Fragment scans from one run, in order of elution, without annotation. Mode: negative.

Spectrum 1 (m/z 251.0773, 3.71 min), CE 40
106.127:9 137.022:15 183.029:39 215.207:100 215.233:16 222.925:13

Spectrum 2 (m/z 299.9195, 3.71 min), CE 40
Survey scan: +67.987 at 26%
79.932:67 169.111:68 193.862:68 216.026:87 216.081:80 231.934:100

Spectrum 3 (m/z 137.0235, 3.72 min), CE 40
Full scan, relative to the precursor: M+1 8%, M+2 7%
55.758:74 61.599:70 62.366:93 123.580:100 129.544:83

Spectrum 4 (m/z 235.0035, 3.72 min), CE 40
138.930:100 162.007:83

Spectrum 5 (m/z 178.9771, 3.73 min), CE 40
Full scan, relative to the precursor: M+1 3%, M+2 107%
59.013:5 71.013:4 89.024:3 90.997:41 92.995:4 122.959:3 134.987:100 150.953:9 161.046:3 178.979:32

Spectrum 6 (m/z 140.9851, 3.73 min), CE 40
54.843:68 62.423:100 75.515:76 124.076:76

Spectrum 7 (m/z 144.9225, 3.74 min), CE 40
62.369:100 103.794:72

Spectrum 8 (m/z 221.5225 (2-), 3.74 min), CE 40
53.308:16 61.288:14 85.029:16 92.995:23 174.920:48 192.929:100 206.023:24 218.019:13 279.745:14 300.991:22

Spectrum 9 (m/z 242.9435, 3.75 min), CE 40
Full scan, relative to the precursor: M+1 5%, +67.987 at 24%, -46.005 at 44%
70.930:3 118.967:12 146.960:62 174.169:3 174.955:100 218.240:20

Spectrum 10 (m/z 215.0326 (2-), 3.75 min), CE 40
61.988:33 62.475:37 71.013:28 87.008:28 126.913:74 142.907:28 147.030:35 147.067:63 170.904:72 301.004:100

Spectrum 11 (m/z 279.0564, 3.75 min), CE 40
204.019:11 214.929:12 216.226:100 223.045:12

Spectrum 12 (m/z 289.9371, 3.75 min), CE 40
135.093:64 216.234:100 243.883:70 261.894:82

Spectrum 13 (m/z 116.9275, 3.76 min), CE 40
51.764:31 59.124:38 62.391:63 64.698:31 65.970:36 99.925:45 103.275:35 116.928:100

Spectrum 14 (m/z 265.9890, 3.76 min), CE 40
108.020:7 130.927:7 133.015:17 134.047:9 150.041:66 176.058:9 214.240:8 214.260:100 219.845:34 219.986:8

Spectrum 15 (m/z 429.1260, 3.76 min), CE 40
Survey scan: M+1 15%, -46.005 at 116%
82.998:78 134.104:87 214.244:78 256.016:81 300.976:100

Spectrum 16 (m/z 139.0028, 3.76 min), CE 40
62.384:100 64.504:68

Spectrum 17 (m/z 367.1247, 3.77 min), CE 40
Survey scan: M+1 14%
137.962:46 214.961:75 215.011:63 286.285:51 301.001:71 324.395:48 367.126:100

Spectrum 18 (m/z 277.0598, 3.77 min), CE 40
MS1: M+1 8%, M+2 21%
83.036:70 88.988:77 103.119:78 158.981:100 158.997:79 233.878:73 244.294:82

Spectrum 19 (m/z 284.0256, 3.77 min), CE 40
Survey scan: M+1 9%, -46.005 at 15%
54.948:17 73.061:13 98.956:39 114.951:34 125.860:17 142.947:48 150.138:16 154.111:15 256.031:100

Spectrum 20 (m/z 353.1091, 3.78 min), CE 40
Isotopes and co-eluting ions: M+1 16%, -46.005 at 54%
122.074:16 215.260:100 221.043:18 232.091:15 300.987:58

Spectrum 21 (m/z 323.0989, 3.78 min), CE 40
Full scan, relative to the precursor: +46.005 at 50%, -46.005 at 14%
59.013:59 86.931:54 156.814:54 237.092:59 301.001:74 304.925:56 323.102:100

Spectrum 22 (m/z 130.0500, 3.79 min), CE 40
53.058:100 54.793:87

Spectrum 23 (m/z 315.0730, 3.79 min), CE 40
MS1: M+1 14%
72.104:22 78.043:22 108.022:49 109.029:26 152.012:50 153.020:39 215.750:37 286.170:25 300.993:48 315.077:100

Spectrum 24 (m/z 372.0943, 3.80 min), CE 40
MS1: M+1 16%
120.081:44 122.025:55 129.130:52 170.902:49 249.064:50 269.158:43 300.987:100 372.098:87

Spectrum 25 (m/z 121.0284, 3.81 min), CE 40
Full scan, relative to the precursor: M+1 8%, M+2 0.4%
62.377:6 62.380:6 69.501:6 87.260:5 98.114:6 108.435:5 121.028:100

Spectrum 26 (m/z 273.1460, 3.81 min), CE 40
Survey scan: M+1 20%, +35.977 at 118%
52.593:36 216.177:39 216.599:49 221.528:47 221.550:100

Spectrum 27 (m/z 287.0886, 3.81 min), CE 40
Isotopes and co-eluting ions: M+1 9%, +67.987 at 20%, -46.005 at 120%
61.990:27 78.012:31 84.121:33 137.138:29 139.052:29 241.087:100 287.090:64

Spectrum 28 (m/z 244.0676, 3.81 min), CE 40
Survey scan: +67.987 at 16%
51.855:31 85.199:32 130.088:38 216.076:83 217.312:38 221.542:100 221.564:41 244.069:70

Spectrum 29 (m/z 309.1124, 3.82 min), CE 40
88.885:19 104.953:23 146.082:43 215.841:21 215.897:25 278.319:18 300.985:27 309.116:100

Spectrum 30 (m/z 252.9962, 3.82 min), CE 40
71.075:31 119.011:44 163.003:89 206.994:100 217.052:30 225.004:36

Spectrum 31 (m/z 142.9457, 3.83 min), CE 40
62.354:41 62.392:100 107.517:46 108.443:47 125.565:48 127.135:44

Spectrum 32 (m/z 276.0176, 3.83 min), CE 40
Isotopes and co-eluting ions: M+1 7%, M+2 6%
102.949:24 103.920:10 181.899:12 186.022:100 204.034:15 216.899:58 230.015:22 232.030:14 248.023:59 276.021:9

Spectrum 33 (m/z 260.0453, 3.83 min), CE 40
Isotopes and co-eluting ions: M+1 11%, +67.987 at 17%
90.952:10 130.086:54 146.961:11 219.183:55 232.051:16 260.045:100

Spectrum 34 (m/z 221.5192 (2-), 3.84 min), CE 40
62.373:24 92.995:20 126.274:16 137.628:19 153.018:19 174.920:47 176.934:21 192.929:92 217.639:100 350.153:18

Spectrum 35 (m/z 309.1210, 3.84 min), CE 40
104.953:18 146.082:35 198.762:14 217.120:16 300.987:48 309.117:100

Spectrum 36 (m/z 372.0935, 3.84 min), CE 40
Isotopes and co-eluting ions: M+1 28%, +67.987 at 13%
70.020:55 210.134:47 214.908:100 301.002:66 372.096:60

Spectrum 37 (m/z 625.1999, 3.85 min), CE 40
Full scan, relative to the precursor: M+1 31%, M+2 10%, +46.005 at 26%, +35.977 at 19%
71.685:39 76.068:37 76.328:34 125.284:36 125.500:36 152.531:35 221.533:87 221.558:100 270.703:41 480.810:40

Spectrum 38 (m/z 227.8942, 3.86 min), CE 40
61.532:19 73.789:22 80.671:20 89.383:22 159.980:30 218.147:38 218.173:100

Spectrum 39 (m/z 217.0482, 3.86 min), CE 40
96.959:100 200.032:60 214.966:64

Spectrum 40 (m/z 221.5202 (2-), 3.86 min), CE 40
59.013:19 71.013:23 92.995:15 96.610:18 101.024:17 153.019:17 174.921:55 192.932:100 277.844:16 301.005:16

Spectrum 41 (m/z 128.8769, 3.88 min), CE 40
84.196:91 102.259:84 102.267:100

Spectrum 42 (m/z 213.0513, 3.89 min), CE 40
87.008:27 111.020:77 114.056:45 144.991:38 150.916:36 184.906:25 213.053:100

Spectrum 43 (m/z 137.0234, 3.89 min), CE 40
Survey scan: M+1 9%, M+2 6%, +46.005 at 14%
62.366:100 115.990:60

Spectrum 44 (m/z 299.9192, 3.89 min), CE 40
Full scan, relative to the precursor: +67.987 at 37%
57.882:13 62.374:21 65.168:15 83.230:13 153.645:13 187.943:19 217.269:100 231.935:17

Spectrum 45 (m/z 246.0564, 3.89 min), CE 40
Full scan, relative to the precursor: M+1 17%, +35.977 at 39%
151.147:36 158.078:57 165.935:37 183.153:31 202.067:56 246.060:100

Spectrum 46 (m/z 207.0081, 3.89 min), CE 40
73.029:4 75.002:15 89.024:2 92.995:4 118.992:62 161.045:17 162.960:2 162.982:100 192.044:2 207.011:2

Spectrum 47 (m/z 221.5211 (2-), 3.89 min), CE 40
71.013:14 81.625:14 113.002:13 153.018:22 158.924:13 174.920:40 192.928:100 202.913:24 206.024:23 217.996:14

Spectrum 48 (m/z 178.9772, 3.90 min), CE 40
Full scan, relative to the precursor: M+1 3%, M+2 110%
59.013:4 71.013:3 87.008:3 89.024:3 90.997:40 122.959:2 134.987:100 150.953:9 161.047:3 178.979:35

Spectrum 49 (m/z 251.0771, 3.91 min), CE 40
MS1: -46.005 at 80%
59.013:100 120.978:44 194.931:42 222.924:59 251.080:61

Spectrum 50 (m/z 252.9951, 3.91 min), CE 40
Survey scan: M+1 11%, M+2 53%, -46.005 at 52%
80.012:18 111.078:18 119.011:28 163.003:49 206.993:60 220.282:100 226.994:19

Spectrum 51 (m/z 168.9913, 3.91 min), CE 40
96.961:22 97.029:40 112.956:34 120.991:29 124.959:52 125.024:34 140.926:21 140.952:42 148.986:34 168.992:100

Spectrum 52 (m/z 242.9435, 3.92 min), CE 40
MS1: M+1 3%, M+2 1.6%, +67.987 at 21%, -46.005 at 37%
118.967:14 119.851:3 146.960:71 174.955:100

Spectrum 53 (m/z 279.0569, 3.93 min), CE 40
216.450:47 221.536:100 221.560:70

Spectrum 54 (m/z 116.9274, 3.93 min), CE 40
62.447:59 69.027:28 97.056:32 104.513:31 116.929:100

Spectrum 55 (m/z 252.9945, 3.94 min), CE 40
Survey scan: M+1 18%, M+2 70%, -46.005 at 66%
81.995:34 119.011:54 163.001:80 206.994:100 217.076:47

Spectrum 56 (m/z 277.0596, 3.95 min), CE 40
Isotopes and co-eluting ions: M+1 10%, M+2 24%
61.144:13 71.549:15 75.269:14 102.282:15 216.299:100 216.326:30 221.258:14 257.158:14

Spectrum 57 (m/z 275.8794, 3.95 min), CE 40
102.948:16 181.899:18 186.021:100 229.877:14 230.013:20 232.029:12 248.024:49

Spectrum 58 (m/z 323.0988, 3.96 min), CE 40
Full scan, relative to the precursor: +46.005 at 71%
65.973:46 78.958:91 300.967:85 301.007:100 323.100:85

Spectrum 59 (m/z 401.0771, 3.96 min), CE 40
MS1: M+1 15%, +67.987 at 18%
58.031:41 135.032:63 300.970:89 301.007:100

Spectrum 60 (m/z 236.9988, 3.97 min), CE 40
90.950:71 102.948:88 103.919:94 125.001:73 152.998:100 162.212:78 173.050:66

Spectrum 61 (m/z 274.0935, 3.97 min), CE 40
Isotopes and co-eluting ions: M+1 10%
74.043:41 137.860:44 146.834:49 184.029:49 212.094:100 228.021:47 274.094:68

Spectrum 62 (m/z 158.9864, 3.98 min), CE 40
68.994:5 70.998:6 73.029:3 86.993:13 92.995:4 99.008:3 102.988:31 114.988:9 129.018:4 130.983:100

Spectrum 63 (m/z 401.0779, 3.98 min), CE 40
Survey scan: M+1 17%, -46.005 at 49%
77.016:90 100.854:80 135.032:99 401.083:100

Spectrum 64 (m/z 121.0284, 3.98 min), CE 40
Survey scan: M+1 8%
60.879:5 62.385:11 121.028:100

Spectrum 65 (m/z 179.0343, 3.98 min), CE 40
59.013:5 71.013:4 87.008:3 89.024:4 90.997:41 92.995:4 134.987:100 150.953:10 161.046:2 179.037:8

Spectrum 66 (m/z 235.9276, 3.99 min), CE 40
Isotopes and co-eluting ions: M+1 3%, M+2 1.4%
76.988:10 87.925:12 103.919:10 152.998:14 216.105:11 216.127:100

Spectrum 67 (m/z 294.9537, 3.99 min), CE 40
59.013:100 71.013:65 89.024:67 101.024:43 103.960:37 130.983:62 158.979:66 163.821:43 216.122:47 289.153:36

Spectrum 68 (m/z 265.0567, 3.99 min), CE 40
59.013:71 89.024:83 112.977:38 112.985:100 129.123:43 152.895:69 196.886:42 217.148:47

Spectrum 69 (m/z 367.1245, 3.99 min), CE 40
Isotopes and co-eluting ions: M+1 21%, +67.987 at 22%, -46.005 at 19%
75.915:43 300.995:100 356.379:42 367.130:79

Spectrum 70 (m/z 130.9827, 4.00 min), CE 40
62.372:100 71.496:77 96.723:91 107.456:86 112.494:94 112.678:92 116.057:83

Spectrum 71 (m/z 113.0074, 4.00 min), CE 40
64.839:69 68.995:100 93.765:80 105.758:75

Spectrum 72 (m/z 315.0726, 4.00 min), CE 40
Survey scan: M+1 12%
61.895:18 108.022:78 152.013:53 153.020:28 215.762:77 300.993:60 315.073:100

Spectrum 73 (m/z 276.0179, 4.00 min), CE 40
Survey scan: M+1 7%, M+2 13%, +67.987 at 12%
102.949:13 148.127:9 181.899:17 184.880:10 186.022:39 214.827:100 229.876:10 230.016:11 232.030:11 248.028:29

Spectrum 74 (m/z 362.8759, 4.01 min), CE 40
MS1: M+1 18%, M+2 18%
67.559:48 74.651:40 95.662:47 153.056:37 158.979:40 219.324:100 219.351:89 246.718:41

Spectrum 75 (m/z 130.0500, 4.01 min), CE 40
57.001:60 62.384:100

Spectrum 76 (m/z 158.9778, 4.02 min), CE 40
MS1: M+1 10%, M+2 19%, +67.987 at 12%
68.995:3 70.998:3 73.029:3 86.993:10 92.996:4 99.009:3 102.988:32 114.987:7 130.983:100 158.979:5

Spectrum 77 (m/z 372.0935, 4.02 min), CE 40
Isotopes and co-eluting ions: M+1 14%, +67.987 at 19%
51.956:45 117.897:40 122.025:82 137.150:47 249.064:75 372.098:100

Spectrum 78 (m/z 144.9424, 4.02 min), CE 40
54.264:54 55.230:50 61.833:60 62.396:100 62.544:55 79.076:58

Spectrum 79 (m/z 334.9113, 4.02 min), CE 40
133.871:31 135.032:54 142.947:53 180.117:32 198.939:93 252.063:33 267.077:100 280.191:37 300.988:70 331.032:31

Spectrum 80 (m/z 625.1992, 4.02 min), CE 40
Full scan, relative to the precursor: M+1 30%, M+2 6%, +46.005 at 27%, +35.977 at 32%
59.939:80 289.331:100 300.954:98 396.058:91

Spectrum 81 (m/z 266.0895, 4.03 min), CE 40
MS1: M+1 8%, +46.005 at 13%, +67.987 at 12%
133.016:21 150.041:100 152.121:5 176.059:10 218.824:28 219.845:52 266.090:92

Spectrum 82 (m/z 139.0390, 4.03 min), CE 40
93.543:100

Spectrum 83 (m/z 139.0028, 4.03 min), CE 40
50.361:73 53.331:69 56.440:70 62.410:100 66.804:68 110.212:64

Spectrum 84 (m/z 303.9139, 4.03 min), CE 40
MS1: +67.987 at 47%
56.742:19 60.583:16 62.372:25 68.640:16 87.267:15 104.683:20 158.844:17 208.949:18 217.634:100 300.986:40

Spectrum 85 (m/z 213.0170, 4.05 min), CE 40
79.061:13 87.007:14 111.019:100 114.056:14 150.916:31 151.052:40 171.110:11

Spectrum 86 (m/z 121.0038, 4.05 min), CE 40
56.682:77 57.441:63 61.637:58 62.398:100 81.713:71 88.961:70

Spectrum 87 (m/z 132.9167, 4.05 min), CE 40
50.594:57 50.676:40 62.453:100 65.663:42 68.571:43 104.415:47 116.619:53 129.132:53

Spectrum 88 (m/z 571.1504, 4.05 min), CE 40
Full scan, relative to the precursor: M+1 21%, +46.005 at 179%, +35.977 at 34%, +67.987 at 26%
126.921:18 156.904:16 188.204:14 216.240:100 216.265:35 239.300:15 300.986:40 303.778:14 408.214:17 503.167:24

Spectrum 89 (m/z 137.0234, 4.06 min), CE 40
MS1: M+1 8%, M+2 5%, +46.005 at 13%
62.411:100 85.789:54

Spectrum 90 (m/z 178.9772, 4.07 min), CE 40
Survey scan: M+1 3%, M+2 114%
59.013:4 71.013:4 89.024:3 90.997:37 92.996:4 122.959:3 134.987:100 150.953:13 161.046:2 178.979:33

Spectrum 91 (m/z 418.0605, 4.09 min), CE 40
51.065:20 63.913:24 63.926:20 139.121:24 150.043:36 282.087:53 300.993:100

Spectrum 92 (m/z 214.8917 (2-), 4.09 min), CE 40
76.770:22 126.913:75 128.997:23 142.908:50 147.068:70 170.902:100 211.073:19 221.534:69 221.556:34 300.990:34

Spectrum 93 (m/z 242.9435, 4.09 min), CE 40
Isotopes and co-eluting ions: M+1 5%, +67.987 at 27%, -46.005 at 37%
118.965:15 146.960:72 174.955:100 217.125:23

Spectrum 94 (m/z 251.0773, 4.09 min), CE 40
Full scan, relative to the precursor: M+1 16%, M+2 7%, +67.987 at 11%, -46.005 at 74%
59.013:100 111.029:35 143.822:32 194.928:69 251.079:79

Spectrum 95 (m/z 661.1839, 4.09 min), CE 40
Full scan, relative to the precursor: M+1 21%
67.902:18 79.064:18 103.864:21 234.032:20 248.771:20 277.809:22 291.250:22 301.006:100

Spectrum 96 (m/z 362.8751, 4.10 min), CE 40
57.754:22 62.387:19 80.251:22 85.848:24 120.488:22 219.628:47 219.653:100 301.004:29

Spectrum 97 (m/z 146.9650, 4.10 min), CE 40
64.971:100 68.662:84 70.251:84 73.896:94

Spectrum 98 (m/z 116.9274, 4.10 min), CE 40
62.365:29 77.575:22 116.929:100

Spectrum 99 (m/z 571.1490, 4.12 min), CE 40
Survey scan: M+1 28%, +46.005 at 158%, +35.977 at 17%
63.983:46 111.058:43 230.776:51 300.987:100 314.356:46

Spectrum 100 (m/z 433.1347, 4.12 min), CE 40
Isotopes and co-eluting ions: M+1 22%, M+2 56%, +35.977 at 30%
90.103:30 166.805:34 214.241:100 226.161:48 281.960:36 300.993:48

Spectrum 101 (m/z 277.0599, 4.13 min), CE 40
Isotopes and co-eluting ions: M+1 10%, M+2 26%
60.371:38 90.763:39 92.659:39 111.826:39 132.637:37 144.078:39 195.640:43 216.489:85 221.531:100 221.553:86

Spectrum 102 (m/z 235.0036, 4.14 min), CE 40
166.924:45 220.865:100

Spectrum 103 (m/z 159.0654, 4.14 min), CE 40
68.995:4 70.998:6 73.029:3 86.993:11 92.996:3 99.008:3 102.988:30 114.988:9 130.983:100 159.067:3

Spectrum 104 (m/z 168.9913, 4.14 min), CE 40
96.961:41 97.029:46 112.956:29 120.990:34 124.959:33 125.024:44 140.925:28 140.951:55 148.986:35 168.991:100

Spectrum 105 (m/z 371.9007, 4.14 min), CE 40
81.107:48 122.025:100 214.890:97 214.947:46 249.063:66 269.235:51 300.986:68 349.149:50

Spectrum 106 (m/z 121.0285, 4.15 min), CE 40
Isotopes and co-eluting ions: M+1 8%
50.263:5 53.048:5 62.386:8 65.610:5 95.181:5 99.380:5 108.021:6 121.028:100

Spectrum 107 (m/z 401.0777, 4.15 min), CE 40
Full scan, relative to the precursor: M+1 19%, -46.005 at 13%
102.985:31 114.985:31 128.825:18 135.031:82 272.847:22 301.004:100 401.083:55

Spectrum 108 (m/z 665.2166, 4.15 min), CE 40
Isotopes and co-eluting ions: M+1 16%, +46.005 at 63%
62.366:19 77.593:17 120.770:15 218.300:100 300.977:27

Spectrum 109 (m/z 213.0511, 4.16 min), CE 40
111.020:100 114.056:40 150.916:65 151.050:31 213.055:98

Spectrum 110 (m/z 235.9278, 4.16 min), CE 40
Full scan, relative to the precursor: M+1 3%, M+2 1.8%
50.642:11 53.720:11 62.384:20 86.986:11 103.920:17 152.565:12 162.098:11 216.411:100 222.525:11 230.677:12

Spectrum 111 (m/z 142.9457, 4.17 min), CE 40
52.673:100 54.387:97 64.185:99 88.678:94 92.817:87

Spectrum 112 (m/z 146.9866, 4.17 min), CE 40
97.987:75 132.516:100

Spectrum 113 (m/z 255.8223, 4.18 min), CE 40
79.093:9 170.988:12 215.199:100 215.224:17 219.845:96

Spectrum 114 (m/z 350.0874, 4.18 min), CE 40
83.891:11 133.016:19 144.046:36 150.041:100 217.889:82 282.084:85 300.967:17 301.001:18 307.700:10 329.803:12

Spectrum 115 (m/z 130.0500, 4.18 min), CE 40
50.462:52 62.403:100

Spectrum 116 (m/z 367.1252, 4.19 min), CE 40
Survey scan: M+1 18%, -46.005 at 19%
63.084:70 64.084:69 156.003:74 300.979:100 367.129:96

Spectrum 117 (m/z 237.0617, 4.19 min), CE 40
57.003:62 152.997:100 158.865:60 173.003:74 187.074:66

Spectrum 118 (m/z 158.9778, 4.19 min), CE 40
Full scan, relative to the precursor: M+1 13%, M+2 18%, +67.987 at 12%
68.995:3 70.998:4 73.029:3 86.993:10 92.995:3 102.988:31 114.987:6 129.020:2 130.983:100 158.979:5

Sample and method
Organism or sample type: Triticum aestivum
Instrument: Thermo Q Exactive HF-X Orbitrap
Preparation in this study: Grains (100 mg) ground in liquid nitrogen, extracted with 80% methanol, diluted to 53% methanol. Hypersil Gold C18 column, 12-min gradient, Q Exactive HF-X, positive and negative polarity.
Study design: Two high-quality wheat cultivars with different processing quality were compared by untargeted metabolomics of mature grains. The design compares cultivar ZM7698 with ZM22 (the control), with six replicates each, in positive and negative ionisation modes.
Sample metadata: extract: 80% methanol; method: negative polarity, C18; strain: Zhengmai 7698; material: grain
Dataset: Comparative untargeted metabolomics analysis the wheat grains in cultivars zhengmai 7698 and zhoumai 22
